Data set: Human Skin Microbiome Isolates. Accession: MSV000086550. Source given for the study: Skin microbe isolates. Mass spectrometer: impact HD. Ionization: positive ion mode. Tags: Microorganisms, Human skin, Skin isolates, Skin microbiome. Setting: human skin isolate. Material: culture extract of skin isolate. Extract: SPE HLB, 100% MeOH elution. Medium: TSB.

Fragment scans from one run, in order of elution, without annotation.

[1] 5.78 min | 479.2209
+++ (>25%)	105.0034,138.9952,195.0634,245.0464
++ (5-25%)	153.0128,162.0805,196.0664,230.0221,246.0502,301.1125

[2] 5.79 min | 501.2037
+++ (>25%)	498.2779,501.2027
++ (5-25%)	105.0023,156.0659,195.0643,277.0932,395.1588,442.2159,499.2776
+ (<5%)	86.0631

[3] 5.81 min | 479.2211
+++ (>25%)	105.0035,138.9956,195.0631,245.0469
++ (5-25%)	153.0128,162.0805,251.0301,252.0328,308.1002,364.1665

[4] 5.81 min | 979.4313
+++ (>25%)	501.2028,502.2055
++ (5-25%)	497.2764,498.2777,503.2012
+ (<5%)	504.2000

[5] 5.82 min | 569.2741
+++ (>25%)	569.2745
++ (5-25%)	195.0663,211.0612,303.0762,360.1500,363.1610,389.1539,405.1490,513.2098,552.2700

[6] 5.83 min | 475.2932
+++ (>25%)	251.0314,307.0972,363.1626
++ (5-25%)	105.0033,195.0648,252.0343,308.1006,364.1679
+ (<5%)	138.9962,245.0462

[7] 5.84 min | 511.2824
+++ (>25%)	234.0519,235.0565,252.0638
++ (5-25%)	207.1166,253.0724,256.2471,283.2515,327.1291,328.1306,511.2804

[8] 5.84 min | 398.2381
+++ (>25%)	398.2351
++ (5-25%)	109.0701,124.0589,153.0331,209.1103,283.2538

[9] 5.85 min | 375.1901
+++ (>25%)	117.0406,119.0576,145.0759,159.0934
++ (5-25%)	86.0270,120.0613,131.0560,187.1257,204.1543,358.1864

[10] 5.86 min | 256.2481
+++ (>25%)	256.2479
++ (5-25%)	88.0424,102.0608
+ (<5%)	74.0250,116.0802,124.0825,145.0757,158.1315,162.1067,186.1652

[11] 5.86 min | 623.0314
+++ (>25%)	477.9850,540.0037,558.0148,623.0309
++ (5-25%)	331.9435,393.9632,413.9705,415.9663,455.9826,475.9899

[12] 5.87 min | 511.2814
+++ (>25%)	234.0506,252.0644,327.1284
++ (5-25%)	105.0038,207.1147,217.1170,235.0542,256.2523,283.2487,511.2854

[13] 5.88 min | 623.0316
+++ (>25%)	393.9633,477.9845,540.0033,558.0152,623.0314
++ (5-25%)	331.9425,413.9690,415.9657,455.9815,475.9901

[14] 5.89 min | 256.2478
+++ (>25%)	256.2480
++ (5-25%)	74.0245,88.0437,102.0599
+ (<5%)	91.0225,100.0437,111.0499,116.0781,162.1018,214.2005

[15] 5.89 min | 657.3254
+++ (>25%)	105.0039,657.3253
++ (5-25%)	211.0600,601.2637,640.3216
+ (<5%)	106.0064,212.0615,360.1837,602.2588,641.3189

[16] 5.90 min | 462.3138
+++ (>25%)	462.3140
++ (5-25%)	350.1837
+ (<5%)	238.0575,333.1618,351.1893,352.2001

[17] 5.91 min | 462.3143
+++ (>25%)	462.3135
++ (5-25%)	350.1829
+ (<5%)	105.0031,165.0296,220.0387,238.0488,333.1573,334.1599,351.1864,352.2000

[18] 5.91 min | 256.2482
+++ (>25%)	256.2479
++ (5-25%)	88.0427,100.0452,102.0608,116.0784,144.1123,172.1465
+ (<5%)	130.0965,131.0608,133.0811

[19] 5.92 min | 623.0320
+++ (>25%)	477.9835,540.0022,558.0140,623.0308
++ (5-25%)	331.9416,393.9621,413.9698,415.9668,455.9804,475.9894

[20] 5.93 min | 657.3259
+++ (>25%)	105.0035,657.3260
++ (5-25%)	211.0609,263.1251,360.1829,601.2607,640.3154
+ (<5%)	106.0077,602.2568,641.3278

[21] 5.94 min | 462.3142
+++ (>25%)	462.3138
++ (5-25%)	350.1845
+ (<5%)	238.0494,333.1591,351.1857,352.1970,459.3541

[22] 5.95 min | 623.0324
+++ (>25%)	477.9846,540.0034,558.0144,623.0314
++ (5-25%)	331.9421,393.9630,413.9698,415.9644,455.9826,475.9889

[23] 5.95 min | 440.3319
+++ (>25%)	152.0463,180.0442
++ (5-25%)	109.0357,153.0320,153.0484,154.0616,181.0286,182.0578,229.1365
+ (<5%)	137.0345

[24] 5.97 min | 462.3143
+++ (>25%)	462.3136
++ (5-25%)	350.1839
+ (<5%)	238.0484,333.1603,334.1586,351.1889,352.1944,459.3009,459.3513,460.3008

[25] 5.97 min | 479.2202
+++ (>25%)	105.0035,195.0636
++ (5-25%)	106.0069,138.9955,153.0130,162.0805,196.0672
+ (<5%)	161.0722,193.0469,245.0446

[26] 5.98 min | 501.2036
+++ (>25%)	395.1546,501.2033
++ (5-25%)	147.0538,165.0643,195.0621,211.0607,305.1481,396.1556,498.2776,499.2723

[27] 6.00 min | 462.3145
+++ (>25%)	462.3141
++ (5-25%)	350.1844
+ (<5%)	238.0505,333.1524,351.1881,352.1986,459.3027,459.3497,460.3060

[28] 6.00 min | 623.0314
+++ (>25%)	477.9846,540.0036,558.0155,623.0311
++ (5-25%)	331.9417,393.9625,413.9702,415.9643,455.9817,475.9879

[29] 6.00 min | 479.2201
+++ (>25%)	105.0037,195.0639
++ (5-25%)	106.0075,138.9954,142.9134,153.0116,162.0807,196.0670
+ (<5%)	133.0751,476.3250

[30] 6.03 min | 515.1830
+++ (>25%)	515.1825
++ (5-25%)	256.2462,283.2477,353.0712,354.0765,512.4998
+ (<5%)	257.2513,284.2512,513.2908,513.5036

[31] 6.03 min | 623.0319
+++ (>25%)	477.9843,540.0035,558.0143,623.0315
++ (5-25%)	331.9439,393.9633,413.9708,415.9659,455.9825,475.9896

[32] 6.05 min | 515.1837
+++ (>25%)	515.1818
++ (5-25%)	256.2478,283.2498,353.0735,512.4979
+ (<5%)	257.2537,284.2547,354.0745,487.1923,513.5036

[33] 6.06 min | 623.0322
+++ (>25%)	477.9844,540.0036,558.0151,621.2274,623.0319
++ (5-25%)	393.9622,413.9701,415.9663,455.9829,475.9890

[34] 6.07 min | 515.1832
+++ (>25%)	515.1833
++ (5-25%)	256.2479,283.2475,512.5027,513.4971
+ (<5%)	257.2535,284.2536,353.0705,487.1838,513.3004

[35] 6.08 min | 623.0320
+++ (>25%)	477.9859,540.0040,558.0143,621.2281,623.0316
++ (5-25%)	393.9625,413.9705,415.9662,455.9819,475.9893

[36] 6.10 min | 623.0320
+++ (>25%)	393.9630,475.9887,477.9849,540.0034,558.0147,621.2274,623.0319
++ (5-25%)	331.9428,413.9705,455.9824

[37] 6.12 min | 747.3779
+++ (>25%)	747.3770
++ (5-25%)	195.0646,520.2983,730.3754
+ (<5%)	227.0545,691.3104,692.3246,731.3838,732.3740,745.3620

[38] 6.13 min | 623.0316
+++ (>25%)	393.9630,475.9896,477.9850,540.0037,558.0145,621.2274,623.0309
++ (5-25%)	331.9436,413.9689,455.9814

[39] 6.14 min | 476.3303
+++ (>25%)	251.0307,307.0975,476.3304
++ (5-25%)	350.1855,363.1635,364.1986
+ (<5%)	105.0056,252.0361,308.1038,364.1626

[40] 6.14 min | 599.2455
+++ (>25%)	105.0032
++ (5-25%)	70.0294,106.0069,171.0556,243.0318,267.1224,311.2833,312.3090,365.0714,597.3533

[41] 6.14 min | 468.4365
+++ (>25%)	311.2827,368.3422,369.3463,468.4368
++ (5-25%)	102.0599,105.0046,312.2854,328.3125,329.3138,370.3498

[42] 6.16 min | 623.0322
+++ (>25%)	477.9843,540.0034,558.0146,623.0318
++ (5-25%)	331.9437,393.9628,413.9683,415.9663,455.9819,475.9892

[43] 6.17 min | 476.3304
+++ (>25%)	251.0313,307.0996,476.3309
++ (5-25%)	177.0678,229.1332,308.1000,350.1799,363.1628,364.2007,394.1566

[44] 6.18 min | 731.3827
+++ (>25%)	731.3825
++ (5-25%)	520.2976,714.3808
+ (<5%)	195.0637,211.0599,521.3012,675.3195,676.3214,715.3822,716.3825

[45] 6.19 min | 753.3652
+++ (>25%)	753.3652
+ (<5%)	558.2748,559.2788

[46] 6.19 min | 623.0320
+++ (>25%)	477.9852,540.0035,558.0140,623.0320
++ (5-25%)	331.9427,393.9626,413.9707,415.9667,455.9817,475.9882

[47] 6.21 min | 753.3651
+++ (>25%)	753.3649
+ (<5%)	558.2759,559.2768

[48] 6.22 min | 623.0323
+++ (>25%)	393.9639,477.9844,540.0038,558.0139,623.0316
++ (5-25%)	331.9440,413.9694,415.9651,455.9816,475.9897

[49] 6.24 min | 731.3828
+++ (>25%)	731.3826
++ (5-25%)	520.2982,714.3803
+ (<5%)	195.0638,211.0604,521.3010,675.3193,676.3240,715.3828,716.3846

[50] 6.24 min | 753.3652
+++ (>25%)	753.3654
+ (<5%)	558.2744,559.2803

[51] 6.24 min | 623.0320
+++ (>25%)	477.9854,540.0034,558.0150,623.0310
++ (5-25%)	331.9429,351.9512,393.9621,413.9703,455.9821,475.9892

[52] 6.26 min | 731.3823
+++ (>25%)	731.3820
++ (5-25%)	520.2968,714.3797
+ (<5%)	211.0593,521.3021,658.3117,675.3160,676.3188,715.3820,716.3810

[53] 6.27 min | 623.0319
+++ (>25%)	477.9840,540.0036,558.0153,623.0312
++ (5-25%)	393.9628,413.9689,415.9649,455.9814,475.9882,621.2268

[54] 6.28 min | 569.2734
+++ (>25%)	355.1621,356.1707,357.1744,551.2614
++ (5-25%)	195.0648,300.1041,331.0700,341.1461,552.2662,569.2746

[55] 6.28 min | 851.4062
+++ (>25%)	851.4049
++ (5-25%)	105.0037,833.3908
+ (<5%)	169.1103,409.2024,437.1938,463.2971,795.3369,834.4039,835.3964

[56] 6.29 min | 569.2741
+++ (>25%)	356.1711,357.1733,551.2642
++ (5-25%)	275.0062,300.1057,331.0724,341.1474,355.1638,552.2653,569.2781

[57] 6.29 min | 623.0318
+++ (>25%)	477.9850,540.0032,558.0147,621.2275,623.0312
++ (5-25%)	393.9623,413.9696,415.9647,455.9827,475.9898

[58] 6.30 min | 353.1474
+++ (>25%)	353.1467
++ (5-25%)	109.0706,351.2091

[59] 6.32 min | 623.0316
+++ (>25%)	477.9848,540.0034,558.0144,621.2277,623.0317
++ (5-25%)	393.9630,413.9696,415.9636,455.9839,475.9887

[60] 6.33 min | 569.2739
+++ (>25%)	355.1637,356.1694,357.1763,551.2619
++ (5-25%)	195.0634,300.1047,331.0703,341.1467,552.2647,569.2717

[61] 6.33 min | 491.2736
+++ (>25%)	491.2726
++ (5-25%)	379.1424
+ (<5%)	70.0293,105.0025,136.0502,217.1152,229.1388,380.1444,489.2925,489.3217

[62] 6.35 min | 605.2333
+++ (>25%)	605.2333
+ (<5%)	105.0024,124.0107,183.1245,211.1254,395.1629,461.2068,602.4175,603.4019,603.4848

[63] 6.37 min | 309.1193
+++ (>25%)	309.1177
++ (5-25%)	83.0538,93.0361,95.0537,97.0351,97.0692,107.0576,114.0636,135.0899,149.1077

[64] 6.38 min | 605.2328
+++ (>25%)	605.2336
+ (<5%)	105.0033,395.1622,603.3914,603.4542

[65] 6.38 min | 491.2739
+++ (>25%)	491.2727
++ (5-25%)	105.0041,229.1376,379.1418,489.3139
+ (<5%)	119.0560,136.0486,193.0644,321.1074,489.3901

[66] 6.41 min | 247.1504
+++ (>25%)	124.0585,148.0628
++ (5-25%)	70.0316,98.0296,107.0306,120.0527,125.0599,137.0434,165.0899
+ (<5%)	154.0488

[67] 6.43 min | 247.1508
+++ (>25%)	124.0592
++ (5-25%)	107.0298,120.0529,125.0620,148.0631,149.0660,154.0480,165.0906
+ (<5%)	98.0288,245.1139

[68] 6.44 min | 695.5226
+++ (>25%)	260.0766,262.0941,277.1033,278.0892,305.1003,306.0868,311.2831
++ (5-25%)	232.0799,288.0715,307.0901

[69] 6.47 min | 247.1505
+++ (>25%)	124.0592
++ (5-25%)	120.0532,148.0625,154.0513,165.0934
+ (<5%)	98.0300,107.0303,125.0615

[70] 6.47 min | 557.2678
+++ (>25%)	557.2678
+ (<5%)	105.0046,229.1329,245.0973,251.1107,283.2497,554.3640

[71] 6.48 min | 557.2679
+++ (>25%)	557.2677
+ (<5%)	105.0079,184.8674,211.1257,554.0142,554.2935,554.3503,554.8515,555.3889

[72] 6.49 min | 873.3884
+++ (>25%)	873.3868
+ (<5%)	558.2902,678.3019,695.2863,751.3453,841.0430,856.3782,871.6044

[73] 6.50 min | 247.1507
+++ (>25%)	124.0596,148.0616
++ (5-25%)	107.0283,120.0539,125.0630,154.0489,165.0906
+ (<5%)	70.0276

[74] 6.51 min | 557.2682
+++ (>25%)	557.2675
+ (<5%)	105.0048,123.0149,283.2466,284.2516,554.0164,554.3625,555.2892,555.3727

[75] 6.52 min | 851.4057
+++ (>25%)	851.4056
++ (5-25%)	105.0037
+ (<5%)	169.1108,409.2034,567.2557,717.5079,795.3423,796.3363,833.3988,834.3997

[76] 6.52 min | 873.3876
+++ (>25%)	873.3876
+ (<5%)	226.9341,371.1496,856.3832,869.5044,870.5529

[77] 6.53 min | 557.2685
+++ (>25%)	557.2672
+ (<5%)	105.0039,183.1295,253.1225,554.0147,554.2910,554.3484,555.3012,555.4220

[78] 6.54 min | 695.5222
+++ (>25%)	260.0767,262.0914,288.0750,305.1010,306.0853,311.2833
++ (5-25%)	232.0794,277.1042,278.0885,307.0875

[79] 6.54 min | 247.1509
+++ (>25%)	124.0596,148.0626
++ (5-25%)	107.0303,120.0518,125.0617,154.0488,165.0893,189.0932
+ (<5%)	66.0006

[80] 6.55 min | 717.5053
+++ (>25%)	717.5045
++ (5-25%)	500.1954
+ (<5%)	395.1547,588.3493,605.3768,677.2959,686.4517,686.9473,715.3663,715.4484

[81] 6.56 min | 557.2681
+++ (>25%)	557.2694
++ (5-25%)	64.9434,183.1285,184.8695,283.2489,327.1957,391.2745,554.3343,554.8482,555.3466

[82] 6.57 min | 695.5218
+++ (>25%)	260.0767,288.0728,306.0850,311.2832
++ (5-25%)	232.0792,262.0923,278.0891,305.1000,307.0882,324.0960

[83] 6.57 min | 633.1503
+++ (>25%)	633.1503
++ (5-25%)	329.2332,357.0562,631.4479,631.4910
+ (<5%)	147.0481,237.0946,285.9966,356.0608,631.3107

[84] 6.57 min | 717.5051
+++ (>25%)	717.5040
++ (5-25%)	500.1962
+ (<5%)	395.1584,501.2032,588.3544,605.3755,606.3764,686.4557,686.9694,715.3694

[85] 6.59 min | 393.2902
+++ (>25%)	393.2893
++ (5-25%)	193.0607,223.0771,281.1590,391.2050,391.2667
+ (<5%)	123.0163,148.9994,177.0650,333.1554

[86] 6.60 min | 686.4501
+++ (>25%)	686.4499
+ (<5%)	89.0275,133.0600,177.0921,294.0831,356.1707,671.2909,683.3448,683.4316,684.4610

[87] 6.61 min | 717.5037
+++ (>25%)	717.5040
++ (5-25%)	605.3762
+ (<5%)	393.2887,395.1579,500.1963,588.3510,606.3835,677.2894,686.4494,686.9514

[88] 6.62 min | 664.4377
+++ (>25%)	664.4370
+ (<5%)	89.0278,133.0615,166.0668,311.2834,393.2917,495.2632,551.3228,661.4736,662.4607

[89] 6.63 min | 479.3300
+++ (>25%)	155.0460,477.3150,479.3305
++ (5-25%)	153.0294,156.0506,167.0460,308.1012,367.1938,419.3040,477.2299

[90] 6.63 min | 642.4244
+++ (>25%)	642.4232
++ (5-25%)	105.0032,195.0640,640.3214
+ (<5%)	243.0316,255.2169,283.2496,421.1390,463.2231,640.5884

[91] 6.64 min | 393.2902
+++ (>25%)	393.2897
++ (5-25%)	391.2746
+ (<5%)	148.9986,267.1077,279.1424,281.1577,375.1899,391.1935,391.2354

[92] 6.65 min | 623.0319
+++ (>25%)	477.9849,540.0040,558.0145,620.4108,620.9121,621.4147,623.0327
++ (5-25%)	393.9632,455.9834,475.9888

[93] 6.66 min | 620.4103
+++ (>25%)	540.0036,620.4096
++ (5-25%)	393.9628,415.9644,455.9814,475.9872,477.9854,541.0037,558.0150,618.4338

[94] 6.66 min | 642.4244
+++ (>25%)	642.4239
++ (5-25%)	105.0033,195.0643,283.2506,640.3245
+ (<5%)	255.2151,284.2509,311.2843,463.2217,640.5833

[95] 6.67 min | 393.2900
+++ (>25%)	393.2892
++ (5-25%)	148.9994,391.2725
+ (<5%)	123.0133,177.0660,184.8639,281.1614,391.1822

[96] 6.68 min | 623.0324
+++ (>25%)	477.9853,540.0032,558.0141,620.4100,620.9125,621.4149,623.0314
++ (5-25%)	393.9631,455.9822,475.9878

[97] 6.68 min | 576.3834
+++ (>25%)	576.3826
+ (<5%)	133.0598,144.0523,166.0675,393.2921,573.2902,573.4423

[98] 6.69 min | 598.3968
+++ (>25%)	598.3961
++ (5-25%)	557.2690
+ (<5%)	144.0510,220.0441,221.0272,240.0687,312.3132,558.2689,559.2646,596.5911

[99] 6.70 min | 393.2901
+++ (>25%)	148.9983,393.2902
++ (5-25%)	391.2729
+ (<5%)	150.0041,167.0059,177.0652,277.1271,281.1613,335.1679,391.1972

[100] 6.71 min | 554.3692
+++ (>25%)	554.3683
++ (5-25%)	551.6304,552.2789,552.7801
+ (<5%)	211.1263,229.1371,326.1938,543.7760,544.7760,552.6379

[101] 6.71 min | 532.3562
+++ (>25%)	532.3553
+ (<5%)	89.0276,133.0601,144.0520,357.1841,393.2902,495.2956,529.4218,530.3278,530.4235

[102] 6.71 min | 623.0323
+++ (>25%)	477.9844,540.0035,558.0155,620.4109,620.9123,623.0316
++ (5-25%)	393.9624,415.9657,455.9821,475.9886

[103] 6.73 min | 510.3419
+++ (>25%)	510.3412
++ (5-25%)	256.2476,283.2491
+ (<5%)	133.0583,177.0909,257.2553,284.2519,293.1240,507.2878,507.3559

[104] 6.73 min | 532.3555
+++ (>25%)	532.3562
++ (5-25%)	495.2951
+ (<5%)	133.0602,144.0522,177.0504,361.1838,393.2874,417.2477,496.3013,529.4050

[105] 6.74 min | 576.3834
+++ (>25%)	576.3823
+ (<5%)	102.0977,361.1854,391.2718,393.2958,517.4161,532.3542,573.4417,574.3658,574.4464

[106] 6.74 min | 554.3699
+++ (>25%)	554.3688
++ (5-25%)	229.1364,551.6294,552.2784,552.7805
+ (<5%)	133.0597,211.1238,543.7775,544.2800,552.6334

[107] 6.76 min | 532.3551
+++ (>25%)	532.3548
++ (5-25%)	495.2957
+ (<5%)	133.0591,361.1855,393.2876,417.2474,473.3123,496.2975,529.4144,530.3409

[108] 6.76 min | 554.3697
+++ (>25%)	554.3688
++ (5-25%)	211.1256,229.1370,543.7757,544.2802,551.6307,552.2786,552.6255,552.7802
+ (<5%)	183.1291

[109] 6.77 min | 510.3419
+++ (>25%)	510.3409
++ (5-25%)	256.2480,283.2490
+ (<5%)	123.0181,166.0678,171.0400,181.0641,257.2537,284.2551,507.3124

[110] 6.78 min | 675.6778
+++ (>25%)	321.3040,338.3311,339.3345
++ (5-25%)	97.0701,111.0878,121.0734,128.0806,135.0907,303.2924,322.3076

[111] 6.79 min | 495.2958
+++ (>25%)	495.2960
++ (5-25%)	492.3327,493.3403
+ (<5%)	137.0343,155.0463,167.0473,168.0502,169.0629,433.3195,493.2240

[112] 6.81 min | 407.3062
+++ (>25%)	407.3066
++ (5-25%)	221.0592,233.1020,237.0951,251.1098,321.1685,347.1760,405.1743,405.2064,405.2904

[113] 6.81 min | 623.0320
+++ (>25%)	477.9850,540.0046,558.0153,623.0316
++ (5-25%)	331.9421,393.9630,413.9696,415.9664,455.9820,475.9890

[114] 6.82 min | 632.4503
+++ (>25%)	632.4493
++ (5-25%)	520.3220
+ (<5%)	408.1971,503.2983,508.3896,521.3240,522.3366,534.3389,629.4620,630.4679

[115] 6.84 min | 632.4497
+++ (>25%)	632.4492
++ (5-25%)	520.3219,522.3363
+ (<5%)	240.0684,408.1902,503.2950,505.3061,521.3234,523.3376,534.3403

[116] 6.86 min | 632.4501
+++ (>25%)	632.4503
++ (5-25%)	520.3235
+ (<5%)	240.0704,408.1949,503.2987,521.3220,522.3343,523.3443,534.3428,630.4265

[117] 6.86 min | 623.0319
+++ (>25%)	393.9635,475.9882,477.9848,540.0032,558.0141,623.0311
++ (5-25%)	252.0708,413.9699,455.9809,621.4340

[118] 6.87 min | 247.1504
+++ (>25%)	124.0599
++ (5-25%)	83.0287,107.0309,120.0534,125.0618,148.0622,165.0899
+ (<5%)	108.0333,154.0499
